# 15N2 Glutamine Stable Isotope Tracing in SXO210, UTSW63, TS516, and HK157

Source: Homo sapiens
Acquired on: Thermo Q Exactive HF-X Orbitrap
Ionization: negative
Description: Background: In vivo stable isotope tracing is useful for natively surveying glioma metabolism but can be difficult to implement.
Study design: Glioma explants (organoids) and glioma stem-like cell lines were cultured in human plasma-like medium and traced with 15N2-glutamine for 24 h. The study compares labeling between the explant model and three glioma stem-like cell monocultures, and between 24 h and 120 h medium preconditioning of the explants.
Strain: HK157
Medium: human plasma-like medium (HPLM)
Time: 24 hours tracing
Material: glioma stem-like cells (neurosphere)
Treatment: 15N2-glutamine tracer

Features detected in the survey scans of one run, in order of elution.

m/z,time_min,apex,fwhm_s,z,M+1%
369.121,7.23,1.9e5,8,-,-
270.007,7.23,1.7e5,9,-,-
244.067,7.23,9.2e4,7,-,-
300.059,7.23,6.6e4,9,-,-
272.004,7.23,6.4e4,7,-,-
132.030,7.23,5.6e4,8,-,-
389.966,7.23,5.1e4,8,-,-
393.156,7.23,4.9e4,7,-,-
163.061,7.23,4.8e4,9,-,-
371.136,7.23,4.3e4,5,-,-
352.010,7.23,4.1e4,8,-,-
235.093,7.23,4.1e4,12,-,-
181.028,7.23,3.7e4,6,-,-
373.992,7.25,1.1e5,9,-,-
152.002,7.25,1.0e5,7,-,-
285.045,7.25,9.0e4,8,-,-
192.051,7.25,7.5e4,6,-,-
224.857,7.25,7.2e4,6,-,-
196.024,7.25,6.7e4,7,-,-
368.124,7.25,5.6e4,8,-,-
116.928,7.25,5.4e4,11,-,-
171.066,7.25,4.2e4,11,-,-
196.069,7.25,4.2e4,6,-,-
105.019,7.27,1.2e5,12,-,-
156.965,7.27,3.9e4,23,-,-
384.957,7.27,3.9e4,22,-,-
384.960,7.29,7.8e4,12,-,-
141.049,7.29,6.4e4,12,-,-
307.084,7.29,5.6e4,20,-,-
385.115,7.29,5.6e4,12,-,-
157.006,7.29,3.7e4,41,-,-
200.023,7.31,6.5e5,4,-,-
119.947,7.31,4.5e5,26,-,-
118.969,7.31,2.0e5,28,-,-
134.943,7.31,4.1e4,15,-,-
113.024,7.33,4.4e5,41,-,-
242.051,7.33,3.6e5,42,1,8
71.014,7.33,2.1e5,26,-,-
238.910,7.33,9.1e4,33,-,-
132.923,7.33,5.9e4,47,-,-
153.017,7.33,5.3e4,13,-,-
179.056,7.35,4.2e5,38,-,-
187.097,7.35,3.2e5,7,1,10
101.024,7.35,2.5e5,90,-,-
121.944,7.35,1.4e5,27,-,-
161.045,7.35,8.8e4,43,-,-
278.903,7.35,4.6e4,9,-,-
240.908,7.35,4.5e4,13,-,-
254.884,7.35,3.9e4,13,-,-
304.940,7.35,3.7e4,11,-,-
137.024,7.35,3.5e4,10,-,-
165.019,7.37,6.3e5,14,-,-
116.972,7.37,5.9e5,23,-,-
132.946,7.37,1.2e5,27,-,-
202.019,7.37,7.6e4,7,-,-
222.936,7.37,6.5e4,30,-,-
74.962,7.37,4.9e4,35,-,-
196.900,7.37,4.3e4,27,-,-
101.042,7.37,3.7e4,24,-,-
239.077,7.39,1.4e5,31,-,-
232.979,7.39,1.1e5,59,-,-
290.088,7.39,4.8e4,9,-,-
156.994,7.39,4.5e4,18,-,-
316.879,7.39,4.1e4,9,-,-
88.040,7.41,4.4e5,4,-,-
112.017,7.41,2.7e5,5,-,-
168.949,7.41,1.2e5,26,-,-
85.029,7.41,9.3e4,44,-,-
139.984,7.41,5.5e4,8,-,-
119.011,7.41,4.9e4,29,-,-
154.966,7.41,4.5e4,38,-,-
176.056,7.41,4.4e4,14,-,-
164.994,7.41,3.9e4,49,-,-
144.030,7.41,3.8e4,23,-,-
130.062,7.43,3.8e5,3,-,-
188.009,7.43,1.8e5,6,-,-
212.054,7.43,6.1e4,6,-,-
190.006,7.43,4.3e4,5,-,-
168.994,7.43,4.1e4,22,-,-
288.049,7.45,6.5e5,8,1,9
112.017,7.45,5.3e5,5,-,-
287.052,7.45,5.1e5,7,1,8
113.014,7.45,1.4e5,7,-,-
257.036,7.45,9.6e4,10,-,-
283.102,7.45,6.3e4,5,-,-
323.079,7.45,6.1e4,9,-,-
111.020,7.47,5.7e5,8,-,-
310.114,7.47,9.8e4,7,-,-
181.036,7.47,5.5e4,12,-,-
225.977,7.47,5.1e4,12,-,-
292.006,7.47,3.5e4,5,-,-
131.046,7.49,5.6e5,6,-,-
234.047,7.49,9.2e4,12,-,-
210.003,7.49,6.5e4,10,-,-
284.097,7.49,6.1e4,5,-,-
343.051,7.49,5.8e4,6,-,-
182.020,7.49,4.9e4,28,-,-
137.986,7.49,4.0e4,36,-,-
316.116,7.50,4.9e5,8,-,-
212.065,7.50,4.1e5,10,-,-
283.030,7.50,3.9e5,14,-,-
361.007,7.50,3.7e5,11,1,12
152.044,7.50,3.6e5,9,-,-
215.039,7.50,2.5e5,9,-,-
341.072,7.50,1.6e5,8,-,-
310.125,7.50,1.6e5,8,-,-
228.039,7.50,1.5e5,9,-,-
205.992,7.50,1.2e5,8,-,-
292.072,7.50,1.1e5,8,-,-
436.165,7.50,1.1e5,6,-,-
387.165,7.50,1.1e5,7,-,-
166.039,7.50,1.0e5,8,-,-
250.021,7.50,8.5e4,9,-,-
415.004,7.50,8.3e4,7,-,-
145.062,7.50,7.7e4,6,-,-
294.069,7.50,7.6e4,8,-,-
156.005,7.50,7.4e4,23,-,-
231.995,7.50,6.0e4,7,-,-
305.095,7.50,5.9e4,7,-,-
321.069,7.50,5.9e4,8,-,-
189.088,7.50,5.4e4,5,-,-
152.996,7.50,5.2e4,8,-,-
417.002,7.50,4.7e4,7,-,-
363.054,7.50,4.5e4,7,-,-
147.996,7.50,4.4e4,8,-,-
438.984,7.50,4.2e4,13,-,-
365.116,7.50,4.0e4,6,-,-
399.031,7.50,4.0e4,6,-,-
139.015,7.50,3.6e4,19,-,-
367.105,7.52,7.2e5,11,1,11
203.994,7.52,3.7e5,9,-,-
299.087,7.52,3.1e5,6,-,-
112.051,7.52,3.0e5,9,-,-
178.072,7.52,1.9e5,7,-,-
366.109,7.52,1.8e5,11,-,-
357.046,7.52,1.3e5,7,-,-
145.999,7.52,1.2e5,9,-,-
320.072,7.52,9.2e4,6,-,-
245.979,7.52,7.9e4,9,-,-
430.978,7.52,5.8e4,7,-,-
379.028,7.52,5.5e4,7,-,-
208.065,7.52,5.5e4,14,-,-
384.986,7.52,5.5e4,56,-,-
261.953,7.52,5.4e4,8,-,-
96.960,7.52,5.1e4,8,-,-
155.037,7.52,5.0e4,47,-,-
401.028,7.52,3.6e4,5,-,-
168.018,7.54,3.3e5,8,-,-
167.060,7.54,2.9e5,8,-,-
166.980,7.54,2.2e5,9,-,-
224.979,7.54,1.8e5,8,-,-
166.013,7.54,1.7e5,7,-,-
251.998,7.54,1.3e5,8,-,-
143.035,7.54,1.2e5,41,-,-
156.998,7.54,1.2e5,36,-,-
115.015,7.54,9.0e4,33,-,-
171.006,7.54,7.6e4,10,-,-
226.976,7.54,7.3e4,6,-,-
170.010,7.54,6.0e4,8,-,-
198.015,7.54,5.9e4,34,-,-
359.043,7.54,5.9e4,5,-,-
189.004,7.54,5.5e4,10,-,-
247.976,7.54,5.5e4,8,-,-
347.103,7.54,5.1e4,6,-,-
167.010,7.54,4.6e4,9,-,-
87.047,7.54,4.0e4,15,-,-
166.982,7.56,2.7e5,7,-,-
167.061,7.56,2.2e5,5,-,-
271.102,7.56,1.7e5,7,-,-
124.015,7.56,1.4e5,7,-,-
230.016,7.56,8.6e4,8,-,-
307.119,7.56,7.8e4,9,-,-
294.991,7.56,6.0e4,8,-,-
116.928,7.56,5.2e4,9,-,-
119.059,7.56,4.5e4,23,-,-
160.010,7.56,4.5e4,11,-,-
154.966,7.56,4.4e4,9,-,-
100.985,7.56,3.7e4,23,-,-
298.114,7.58,5.5e5,6,1,15
211.001,7.58,2.2e5,8,-,-
308.116,7.58,2.1e5,9,-,-
72.009,7.58,1.3e5,8,-,-
76.970,7.58,1.3e5,28,-,-
136.991,7.58,1.2e5,29,-,-
259.091,7.58,1.1e5,5,-,-
203.028,7.58,9.8e4,5,-,-
239.040,7.58,8.4e4,3,-,-
95.980,7.58,8.4e4,14,-,-
114.936,7.58,5.7e4,16,-,-
149.045,7.58,4.8e4,30,-,-
176.009,7.60,4.6e5,5,-,-
155.065,7.60,2.7e5,15,-,-
180.087,7.60,2.7e5,10,-,-
178.006,7.60,1.7e5,6,-,-
200.054,7.60,1.1e5,6,-,-
224.857,7.60,1.1e5,6,-,-
170.044,7.60,9.7e4,16,-,-
191.983,7.60,6.3e4,6,-,-
154.097,7.60,5.7e4,13,-,-
295.102,7.60,4.9e4,5,-,-
